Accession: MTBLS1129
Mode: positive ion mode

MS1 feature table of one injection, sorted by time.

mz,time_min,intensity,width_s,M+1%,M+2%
532.619,6.35,1.3e4,2,-,-
553.312,6.35,7.8e3,3,31,-
299.165,6.35,4.9e3,4,-,-
611.249,6.35,4.6e3,6,-,-
422.325,6.36,2.5e4,3,21,-
435.302,6.36,7.4e3,3,-,-
555.293,6.36,5.8e3,6,21,-
399.250,6.36,2.9e4,3,-,-
471.330,6.36,2.8e4,3,-,-
516.385,6.36,1.5e4,4,32,-
341.270,6.36,6.2e3,3,22,-
509.284,6.37,7.4e3,3,28,-
488.583,6.37,5.8e3,2,-,-
363.247,6.37,5.1e3,4,24,-
427.306,6.37,3.7e4,3,-,-
472.360,6.37,2.3e4,3,26,5
465.259,6.37,6.0e3,4,25,-
239.966,6.37,6.0e3,3,-,-
255.144,6.37,4.0e3,3,-,-
383.278,6.38,2.7e4,3,-,-
405.462,6.38,1.1e4,2,-,-
437.199,6.38,5.5e3,5,-,-
315.180,6.38,4.9e3,4,-,-
428.333,6.38,2.0e4,4,22,-
384.305,6.38,8.9e3,4,27,-
255.945,6.38,8.4e3,7,-,-
184.003,6.38,7.9e3,4,-,-
356.279,6.38,5.6e3,4,-,-
317.208,6.39,1.7e4,3,19,-
61.007,6.39,6.7e3,181,-,-
165.988,6.39,5.0e3,22,-,-
370.350,6.39,4.4e3,3,-,-
125.084,6.40,4.3e3,17,-,-
277.216,6.40,3.9e3,2,-,-
284.330,6.43,1.4e4,3,-,-
316.229,6.43,9.4e3,3,-,-
581.252,6.43,5.3e3,3,-,-
260.133,6.44,3.2e4,4,-,-
470.383,6.44,9.6e3,3,-,-
301.609,6.44,8.4e3,2,32,-
586.239,6.44,4.3e3,4,-,-
251.642,6.44,1.8e4,3,41,-
480.817,6.44,1.8e4,2,28,-
457.203,6.44,1.4e4,3,-,-
278.604,6.44,9.3e3,4,-,-
725.554,6.44,8.4e3,7,42,21
536.229,6.44,7.4e3,3,35,50
518.754,6.44,5.9e3,2,-,-
480.705,6.45,3.7e4,3,-,-
459.245,6.45,1.6e4,4,-,-
997.556,6.45,1.5e4,2,46,-
498.230,6.45,1.4e4,4,-,-
308.294,6.45,1.3e4,3,22,-
448.339,6.45,1.1e4,5,-,-
539.281,6.45,8.3e3,2,53,-
268.633,6.45,6.4e3,3,-,-
419.251,6.45,4.1e3,6,-,-
959.604,6.45,4.0e3,3,46,-
512.316,6.45,8.0e3,3,72,-
629.312,6.46,1.8e4,5,26,-
479.288,6.46,9.0e3,2,-,-
422.301,6.46,7.7e3,3,20,-
314.642,6.46,7.5e3,6,43,-
372.346,6.46,6.4e3,3,25,-
644.261,6.46,4.6e3,4,-,-
531.293,6.46,4.6e3,3,-,-
478.276,6.46,3.6e4,3,41,-
426.731,6.46,3.3e4,3,21,-
426.837,6.46,1.3e4,2,-,-
497.248,6.46,9.2e3,3,48,-
528.363,6.46,8.2e3,4,-,-
427.843,6.46,6.5e3,2,-,-
331.124,6.46,4.7e3,3,-,-
757.921,6.46,4.5e3,2,65,-
272.666,6.47,3.4e4,4,44,-
322.630,6.47,1.8e4,5,33,-
623.297,6.47,1.4e4,5,29,-
590.329,6.47,7.0e3,4,40,22
282.652,6.47,6.5e3,4,28,-
331.129,6.47,5.0e3,4,-,-
373.869,6.47,4.5e3,3,52,-
290.640,6.47,4.1e3,4,-,-
470.289,6.47,4.0e3,2,-,-
524.007,6.47,2.1e4,2,-,-
997.586,6.47,1.5e4,2,50,-
184.072,6.47,1.1e4,4,-,-
510.285,6.47,6.6e3,2,61,-
956.557,6.47,5.4e3,3,50,-
533.841,6.47,4.9e3,3,-,-
271.650,6.47,4.7e3,4,-,-
331.622,6.47,4.3e3,6,-,-
477.777,6.47,4.0e3,3,-,-
266.284,6.48,3.7e4,3,-,-
438.784,6.48,2.9e4,2,-,-
439.793,6.48,1.4e4,1,-,-
289.658,6.48,1.4e4,5,33,-
420.285,6.48,1.3e4,3,-,-
417.235,6.48,1.2e4,3,21,-
491.311,6.48,1.2e4,2,69,-
913.531,6.48,1.2e4,2,45,18
518.775,6.48,7.1e3,2,22,-
247.630,6.48,7.0e3,4,-,-
494.219,6.48,6.4e3,2,-,-
251.149,6.48,6.3e3,4,-,-
717.946,6.48,5.9e3,1,77,-
508.287,6.48,5.6e3,3,-,-
521.824,6.48,5.1e3,3,-,-
552.318,6.48,4.7e3,3,-,-
736.912,6.48,4.6e3,3,79,-
457.270,6.48,3.6e4,2,45,-
482.587,6.48,2.3e4,2,-,-
456.217,6.48,1.8e4,4,-,-
479.299,6.48,1.3e4,2,-,-
474.226,6.48,1.2e4,4,-,-
364.258,6.48,7.4e3,3,-,-
566.314,6.48,7.1e3,4,25,-
230.638,6.48,6.3e3,3,-,-
451.214,6.48,6.3e3,2,-,-
521.831,6.48,5.9e3,2,-,-
476.747,6.48,5.6e3,3,-,-
539.244,6.49,6.7e3,2,-,-
506.281,6.49,1.5e4,4,37,-
260.149,6.49,6.5e3,2,-,-
302.634,6.49,4.0e3,4,-,-
530.322,6.50,1.1e4,3,-,-
298.046,6.51,2.7e4,2,-,-
284.296,6.51,2.2e4,3,-,-
198.940,6.51,1.3e4,1,-,-
231.909,6.51,8.9e3,2,-,-
151.035,6.51,7.6e3,11,-,-
101.950,6.51,7.2e3,2,-,-
280.097,6.51,6.2e3,2,-,-
562.244,6.52,1.3e4,5,-,-
435.288,6.52,4.5e3,3,-,-
548.373,6.52,4.4e3,3,-,-
572.368,6.52,1.6e4,3,27,-
594.351,6.52,5.0e3,3,-,-
468.308,6.52,4.5e3,4,-,-
305.662,6.52,4.3e3,3,-,-
363.319,6.53,6.6e3,3,29,-
573.367,6.53,4.7e3,3,-,-
510.355,6.54,2.4e4,4,21,4
414.356,6.54,1.5e4,4,26,-
300.992,6.54,9.0e3,4,17,-
239.969,6.54,4.5e3,2,-,-
274.656,6.54,4.3e3,3,31,-
406.273,6.55,1.4e4,3,-,-
399.177,6.55,1.1e4,3,-,-
621.298,6.55,8.3e3,7,30,-
301.141,6.55,5.8e3,4,-,-
217.104,6.55,4.5e3,2,-,-
563.300,6.55,4.2e3,6,-,-
259.153,6.55,4.0e3,3,-,-
411.094,6.56,1.6e4,3,32,-
435.284,6.56,4.3e3,17,-,-
581.306,6.56,1.1e4,4,-,-
637.265,6.56,9.0e3,7,27,-
790.556,6.56,4.2e3,23,36,-
319.137,6.57,6.1e3,8,35,-
342.336,6.57,1.4e4,3,-,-
272.933,6.58,4.4e3,17,-,-
435.291,6.58,4.1e3,3,-,-
326.379,6.59,5.5e3,3,-,-
400.343,6.60,4.7e3,2,-,-
270.605,6.61,5.5e3,4,-,-
483.287,6.61,5.2e3,3,55,-
293.609,6.61,4.8e3,2,-,-
252.643,6.61,4.3e3,5,-,-
441.205,6.61,4.3e3,4,-,-
464.531,6.61,4.1e4,3,4,-
502.262,6.61,3.1e4,3,21,-
292.300,6.61,8.1e3,4,23,-
482.234,6.61,7.4e3,4,-,-
270.609,6.61,5.8e3,4,-,-
464.703,6.61,5.7e3,2,-,-
360.362,6.61,5.2e3,3,24,-
565.253,6.61,4.8e3,4,-,-
441.212,6.61,4.5e3,5,-,-
243.644,6.62,6.9e3,4,40,-
443.244,6.62,5.5e3,3,-,-
440.412,6.62,8.2e3,3,27,-
274.165,6.62,5.0e3,3,-,-
272.656,6.62,5.0e3,3,-,-
427.304,6.62,4.6e3,24,-,-
273.667,6.63,1.8e4,3,31,-
530.358,6.63,1.2e4,3,25,-
272.659,6.63,4.7e3,3,-,-
506.358,6.63,1.9e4,3,28,-
570.351,6.64,8.9e3,3,32,-
780.515,6.64,6.0e3,2,-,-
293.663,6.64,1.4e4,3,31,-
372.272,6.65,5.1e3,8,-,-
253.629,6.65,4.3e3,3,-,-
468.308,6.65,2.8e4,3,18,-
255.942,6.65,6.2e3,2,-,-
309.277,6.66,7.6e3,3,-,-
736.482,6.67,8.2e3,3,36,-
239.966,6.67,5.5e3,4,-,-
125.083,6.67,5.3e3,12,-,-
274.656,6.68,1.2e4,2,-,-
